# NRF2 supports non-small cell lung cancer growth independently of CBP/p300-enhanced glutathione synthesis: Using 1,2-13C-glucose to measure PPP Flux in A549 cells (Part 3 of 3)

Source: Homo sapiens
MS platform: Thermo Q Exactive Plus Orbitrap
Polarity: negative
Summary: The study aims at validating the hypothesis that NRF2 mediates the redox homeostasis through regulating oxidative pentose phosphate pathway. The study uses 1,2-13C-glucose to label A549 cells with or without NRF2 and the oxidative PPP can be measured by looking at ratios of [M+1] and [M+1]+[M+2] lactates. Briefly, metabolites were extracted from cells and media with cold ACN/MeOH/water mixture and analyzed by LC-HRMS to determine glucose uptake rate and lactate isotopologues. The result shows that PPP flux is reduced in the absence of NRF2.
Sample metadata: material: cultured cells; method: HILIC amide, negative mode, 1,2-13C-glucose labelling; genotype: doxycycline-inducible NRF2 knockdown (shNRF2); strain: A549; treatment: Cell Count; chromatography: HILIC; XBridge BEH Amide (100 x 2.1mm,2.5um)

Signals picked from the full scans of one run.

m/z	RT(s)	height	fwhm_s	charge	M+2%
124.000	271	5.4e6	13	-	-
141.010	271	7.3e6	2	-	-
186.038	272	2.2e7	3	1	7
60.016	272	7.5e6	1	-	-
104.034	272	1.2e7	2	1	6
141.071	272	5.9e6	3	-	-
213.049	272	3.2e7	3	1	-
131.045	272	2.6e7	3	1	-
459.059	272	7.7e6	3	1	-
295.052	273	8.2e6	3	1	-
541.061	273	5.9e6	4	-	-
377.056	273	9.0e6	3	1	-
141.070	273	6.1e6	3	-	-
60.016	274	1.0e7	3	-	-
596.050	274	1.2e7	3	1	12
678.053	274	5.3e6	3	1	23
514.047	274	2.5e7	3	1	12
306.077	275	9.6e7	2	1	12
328.059	275	8.0e7	2	1	13
410.062	275	7.0e7	2	1	12
432.044	275	4.4e7	2	1	11
350.041	275	4.2e7	2	1	11
60.016	275	9.5e6	1	-	-
396.046	275	7.9e6	2	1	13
146.045	275	8.4e7	2	1	16
250.031	275	3.1e7	2	1	20
128.034	275	6.1e6	1	1	20
168.027	275	2.9e7	2	1	16
332.034	275	1.8e7	3	1	17
228.049	275	1.2e7	2	1	21
496.040	275	9.3e6	3	1	25
414.037	276	1.5e7	3	1	19
578.043	276	7.2e6	3	1	22
634.039	277	6.0e6	4	-	-
141.016	277	8.5e8	28	1	-
60.016	277	1.1e7	3	-	-
179.055	278	1.3e8	3	1	1
633.036	278	3.3e7	4	-	-
552.036	278	1.1e7	4	-	-
239.077	278	9.5e7	3	1	2
127.000	278	7.5e7	4	-	-
715.039	278	1.6e7	4	-	-
225.061	278	8.5e6	3	1	-
143.020	278	7.2e6	28	-	-
619.020	278	7.0e6	4	1	-
132.029	279	9.9e6	1	1	17
236.015	279	5.7e6	2	1	16
141.011	280	5.2e6	3	-	-
141.011	280	6.2e6	6	-	-
141.071	280	5.9e6	5	-	-
78.958	280	2.1e7	1	-	-
528.967	280	1.1e7	2	1	-
60.016	280	1.0e7	1	-	-
610.970	280	5.3e6	2	1	-
96.968	280	1.7e8	1	-	-
364.961	280	3.8e7	3	1	2
446.964	280	2.1e7	3	1	3
506.902	281	8.5e6	3	1	-
588.905	281	5.4e6	2	-	-
282.958	281	5.7e7	3	1	2
424.899	281	1.4e7	3	1	-
178.972	281	1.2e8	4	-	-
260.976	281	4.2e7	3	1	2
342.896	281	2.1e7	3	1	3
320.914	281	1.5e7	3	1	-
484.837	281	9.9e6	3	-	-
268.942	281	8.4e6	4	-	-
260.892	281	1.4e7	3	-	-
500.810	281	1.2e7	3	1	3
380.851	281	1.1e7	3	-	-
522.792	281	8.6e6	2	-	-
298.932	282	2.2e7	4	1	3
358.870	282	1.6e7	3	-	-
478.828	282	1.6e7	3	1	-
462.855	282	1.2e7	3	-	-
200.954	282	8.7e6	4	-	-
402.917	282	7.5e6	3	-	-
620.769	282	6.9e6	2	-	-
576.805	282	6.6e6	3	-	-
598.788	282	6.2e6	3	-	-
380.935	282	6.2e6	3	-	-
451.822	282	6.0e6	2	-	-
164.956	282	1.3e7	4	-	-
440.873	282	1.0e7	3	1	-
96.968	282	3.0e8	1	-	-
78.958	282	7.6e7	2	-	-
238.910	282	1.0e7	3	-	-
456.847	283	1.3e7	3	-	-
216.928	283	5.3e7	4	-	-
336.888	283	2.1e7	3	-	-
198.917	283	1.8e7	4	-	-
125.042	284	1.2e7	1	1	-
434.864	284	8.7e6	2	-	-
314.906	284	2.2e7	2	-	-
60.016	284	9.5e6	1	-	-
78.958	284	1.0e8	2	-	-
412.883	284	5.6e6	2	-	-
96.968	284	3.7e8	2	1	1
194.946	285	1.3e8	2	1	1
176.935	285	1.0e8	2	1	1
168.990	285	1.8e7	3	1	-
170.997	285	1.1e7	3	-	-
292.924	285	7.8e6	2	-	-
78.958	285	9.4e7	2	-	-
88.039	285	7.0e6	3	-	-
196.894	286	7.9e6	7	-	-
134.017	287	5.8e6	2	-	-
78.958	287	4.3e7	1	-	-
609.085	287	2.3e7	3	-	-
611.091	287	1.7e7	2	1	-
610.088	287	1.6e7	2	-	-
608.082	287	1.6e7	2	-	-
607.078	287	8.0e6	3	-	-
174.946	288	8.8e6	6	-	-
135.020	289	1.7e7	4	1	-
112.936	289	7.7e6	2	-	-
115.003	290	7.6e6	7	-	-
60.016	290	1.1e7	1	-	-
401.061	290	2.1e7	2	1	14
303.084	291	1.0e8	2	1	12
96.968	291	6.0e7	1	-	-
285.073	291	3.7e7	2	1	12
459.066	291	1.1e7	2	1	-
461.073	291	1.1e7	2	1	15
60.016	291	1.4e7	3	1	-
154.974	291	8.7e6	3	1	-
156.981	291	7.4e6	3	-	-
471.066	292	5.7e6	2	1	-
184.985	292	6.8e6	3	1	-
78.958	293	2.9e7	2	-	-
401.051	293	7.3e6	1	1	12
96.959	293	9.3e7	1	1	-
166.974	293	1.5e7	3	1	-
168.981	293	1.1e7	3	1	-
264.943	293	1.7e7	3	1	5
266.949	293	1.3e7	3	1	4
176.926	293	7.8e6	3	-	-
60.016	293	1.3e7	3	-	-
569.061	293	5.7e6	3	-	-
96.959	294	2.3e8	1	1	4
88.987	294	2.6e7	2	-	-
568.058	294	9.3e6	3	-	-
567.055	294	5.6e6	3	-	-
570.065	294	5.6e6	3	1	23
194.927	294	7.2e7	2	1	9
210.028	295	1.9e7	2	1	1
261.029	295	1.0e7	3	1	2
60.016	295	1.2e7	1	-	-
96.968	296	3.5e7	4	-	-
88.987	296	2.8e7	3	-	-
60.016	296	1.2e7	1	-	-
168.042	296	8.1e6	3	1	-
88.039	296	6.4e6	7	-	-
60.016	297	1.2e7	2	-	-
154.027	297	1.0e7	3	1	-
354.061	297	6.3e6	2	1	12
88.987	297	3.0e7	2	1	-
248.973	298	1.8e7	217	-	-
96.968	299	2.6e7	3	-	-
60.016	299	1.2e7	2	-	-
60.016	300	1.2e7	1	-	-
60.016	301	1.3e7	2	-	-
265.043	301	6.5e7	3	1	2
531.093	301	6.8e6	2	-	-
198.955	302	5.4e6	2	1	3
88.987	302	2.2e7	2	-	-
88.987	303	2.5e7	2	-	-
88.039	303	6.0e6	6	-	-
78.958	304	8.9e6	3	-	-
247.057	304	8.0e6	2	1	14
133.013	305	1.6e8	3	1	15
115.003	305	1.2e7	2	1	14
280.036	305	5.3e6	6	-	-
168.042	305	1.1e8	4	1	1
242.080	305	1.3e8	4	1	1
228.064	305	1.9e7	4	1	2
78.958	305	1.5e7	2	-	-
425.146	305	6.9e6	3	1	3
320.062	306	2.3e8	3	1	20
302.052	306	1.2e8	3	1	18
240.051	306	1.9e7	3	1	14
110.024	306	1.2e7	2	1	8
503.129	306	1.1e7	2	1	23
324.076	306	8.3e6	3	1	11
60.016	307	1.3e7	8	-	-
134.017	307	5.6e6	2	-	-
96.968	309	1.3e7	3	-	-
135.020	309	1.0e7	6	1	-
174.988	310	7.5e6	2	1	2
96.968	311	1.3e7	1	-	-
60.016	311	1.3e7	6	-	-
88.039	311	5.5e6	5	-	-
78.958	313	7.8e6	4	-	-
96.968	314	1.4e7	3	-	-
305.069	314	8.9e7	2	2	-
611.145	314	3.6e7	2	1	30
306.073	314	2.1e7	2	2	-
172.957	314	8.4e6	3	-	-
196.994	314	6.1e6	2	1	7
88.987	315	1.4e7	1	-	-
88.987	317	1.5e7	1	-	-
60.016	317	1.3e7	4	-	-
96.968	318	1.1e7	2	-	-
88.987	318	1.6e7	3	-	-
88.987	320	1.6e7	2	-	-
96.968	320	1.0e7	5	-	-
191.019	321	4.5e7	7	1	-
193.026	321	2.1e7	7	1	-
88.987	321	1.6e7	2	-	-
60.016	321	1.3e7	3	-	-
135.020	323	1.7e7	8	1	3
134.017	323	1.2e7	20	1	20
88.039	323	5.2e6	5	-	-
173.104	323	6.3e7	4	1	-
131.082	323	1.0e7	3	1	-
145.097	323	7.0e6	1	-	-
115.003	324	7.9e6	7	-	-
145.097	324	8.7e6	1	1	-
96.968	324	8.4e6	1	-	-
60.016	326	1.3e7	1	-	-
88.987	326	7.9e6	2	-	-
60.016	327	1.3e7	1	-	-
96.968	327	8.2e6	6	-	-
61.017	327	5.5e6	7	-	-
60.016	328	1.4e7	5	-	-
88.987	329	9.9e6	4	-	-
191.019	333	5.3e7	31	1	-
193.026	333	2.5e7	30	1	12
60.016	333	1.3e7	3	-	-
96.968	333	7.6e6	4	-	-
60.016	335	1.3e7	1	-	-
88.987	335	8.7e6	3	-	-
60.016	336	1.3e7	1	-	-
88.987	336	8.8e6	8	-	-
60.016	336	1.4e7	1	-	-
60.016	337	1.4e7	1	-	-
96.968	338	7.0e6	2	-	-
60.016	339	1.3e7	2	1	-
60.016	340	1.3e7	2	-	-
61.017	341	5.5e6	7	-	-
60.016	343	1.4e7	3	-	-
135.020	343	9.8e6	37	-	-
60.016	344	1.3e7	2	-	-
88.987	344	6.8e6	2	-	-
96.968	345	6.6e6	3	-	-
61.017	345	5.4e6	7	-	-
60.016	346	1.3e7	2	-	-
60.016	347	1.3e7	2	-	-
60.016	348	1.3e7	1	-	-
60.016	350	1.4e7	1	-	-
60.016	351	1.4e7	1	-	-
60.016	352	1.4e7	9	-	-
61.017	353	5.4e6	2	-	-
96.968	356	5.4e6	2	-	-
60.016	362	1.3e7	1	-	-
60.016	363	1.3e7	3	-	-
60.016	364	1.3e7	1	-	-
61.987	366	5.9e6	3	-	-
60.016	366	1.3e7	1	-	-
61.987	367	5.9e6	2	-	-
60.016	367	1.3e7	3	-	-
61.017	370	5.2e6	1	-	-
60.016	371	1.3e7	2	-	-
61.987	371	5.6e6	4	-	-
61.987	371	5.3e6	2	-	-
61.987	374	5.2e6	1	-	-
135.020	374	6.6e6	16	-	-
61.987	375	5.4e6	1	-	-
61.987	376	5.6e6	1	-	-
60.016	377	1.3e7	1	-	-
61.987	379	5.5e6	4	-	-
60.016	380	1.3e7	4	-	-
60.016	381	1.3e7	5	-	-
60.016	387	1.3e7	1	1	-
60.016	388	1.3e7	3	1	-
60.016	393	1.3e7	5	-	-
61.987	393	5.7e6	3	-	-
60.016	394	1.3e7	1	-	-
61.017	394	5.6e6	3	-	-
61.987	394	5.7e6	2	-	-
61.017	397	5.2e6	2	-	-
60.016	398	1.4e7	11	-	-
61.987	398	5.8e6	3	-	-
61.017	398	5.3e6	1	-	-
61.987	405	5.3e6	2	-	-
61.017	407	5.3e6	8	-	-
60.016	407	1.3e7	7	-	-
61.017	408	5.3e6	3	-	-
61.987	409	6.0e6	1	-	-
61.987	411	5.9e6	3	-	-
60.016	412	1.2e7	1	-	-
61.987	413	5.8e6	1	-	-
61.987	414	5.7e6	7	-	-
116.927	414	5.9e6	8	-	-
61.017	415	5.3e6	3	-	-
60.016	417	1.2e7	2	-	-
201.025	417	4.5e7	31	-	-
203.023	418	6.3e6	31	-	-
60.016	420	1.2e7	1	-	-
60.016	421	1.3e7	2	-	-
60.016	422	1.2e7	1	-	-
61.017	422	5.2e6	1	-	-
61.017	423	5.6e6	2	-	-
61.987	425	5.5e6	5	-	-
60.016	425	1.2e7	2	-	-
116.927	427	5.5e6	20	-	-
60.016	431	1.3e7	2	-	-
61.987	431	5.3e6	1	-	-
60.016	433	1.2e7	2	1	-
61.987	434	5.4e6	5	-	-
61.987	435	5.3e6	2	-	-
60.016	435	1.1e7	1	-	-
61.017	436	5.3e6	1	-	-
60.016	437	1.3e7	2	-	-
61.987	438	5.4e6	4	-	-
60.016	440	1.3e7	5	-	-
116.927	440	5.2e6	4	-	-
61.987	443	5.4e6	4	-	-
60.016	444	1.3e7	3	-	-
61.017	445	5.3e6	2	-	-
61.987	445	5.4e6	3	-	-
60.016	446	1.4e7	2	-	-
60.016	454	1.2e7	1	-	-
60.016	455	1.2e7	2	-	-
60.016	456	1.3e7	2	-	-
61.017	457	5.2e6	2	-	-
60.016	458	1.3e7	2	-	-
61.017	458	5.3e6	2	-	-
60.016	460	1.4e7	3	-	-
61.017	461	5.2e6	6	-	-
60.016	464	1.3e7	5	-	-
61.017	466	5.3e6	3	-	-
60.016	467	1.2e7	1	1	-
60.016	469	1.2e7	1	-	-
60.016	473	1.3e7	6	-	-
61.017	474	5.5e6	1	-	-
60.016	478	1.3e7	5	-	-
61.017	478	5.4e6	2	-	-
60.016	481	1.3e7	6	1	-
61.017	484	5.4e6	7	-	-
61.017	486	5.2e6	2	-	-
60.016	488	1.3e7	1	-	-
60.016	489	1.3e7	1	-	-
61.017	490	5.3e6	3	-	-
60.016	498	1.3e7	4	-	-
60.016	499	1.3e7	3	-	-
61.017	503	5.3e6	2	-	-
60.016	507	1.3e7	2	-	-
60.016	508	1.2e7	1	-	-
60.016	510	1.3e7	6	-	-
60.016	517	1.3e7	4	-	-
60.016	518	1.3e7	1	-	-
60.016	519	1.3e7	1	1	-
60.016	522	1.3e7	3	-	-
61.017	524	5.2e6	2	-	-
60.016	525	1.3e7	3	-	-
61.017	526	5.4e6	1	-	-
60.016	528	1.3e7	2	-	-
61.017	530	5.3e6	2	-	-
60.016	531	1.4e7	5	-	-
61.017	532	5.4e6	3	-	-
60.016	537	1.3e7	3	-	-
61.017	540	5.4e6	7	-	-
60.016	544	1.3e7	1	-	-
60.016	544	1.3e7	1	-	-
60.016	546	1.3e7	2	-	-
60.016	547	1.3e7	2	1	-
60.016	551	1.3e7	2	-	-
61.017	555	5.3e6	2	-	-
60.016	555	1.3e7	2	-	-
60.016	556	1.3e7	5	-	-
133.013	556	5.6e6	30	-	-
61.017	562	5.2e6	2	-	-
60.016	562	1.3e7	1	-	-
60.016	563	1.2e7	2	-	-
61.017	568	5.3e6	7	-	-
60.016	569	1.3e7	5	-	-
60.016	571	1.3e7	1	-	-
61.017	571	5.2e6	3	-	-
61.017	572	5.3e6	1	-	-
60.016	573	1.3e7	5	-	-
61.017	576	5.3e6	4	-	-
60.016	577	1.2e7	1	-	-
60.016	578	1.3e7	2	-	-
60.016	581	1.2e7	1	-	-
60.016	582	1.3e7	2	-	-
60.016	583	1.3e7	3	-	-
61.017	586	5.4e6	7	-	-
60.016	590	1.2e7	2	-	-
60.016	591	1.3e7	6	-	-
61.017	593	5.2e6	2	-	-
60.016	598	1.3e7	1	-	-
60.016	600	1.3e7	3	-	-
61.017	601	5.4e6	2	-	-
60.016	604	1.3e7	2	-	-
61.017	604	5.3e6	2	-	-
60.016	605	1.2e7	2	-	-
61.017	606	5.3e6	2	-	-
60.016	607	1.3e7	3	-	-
61.017	610	5.3e6	3	-	-
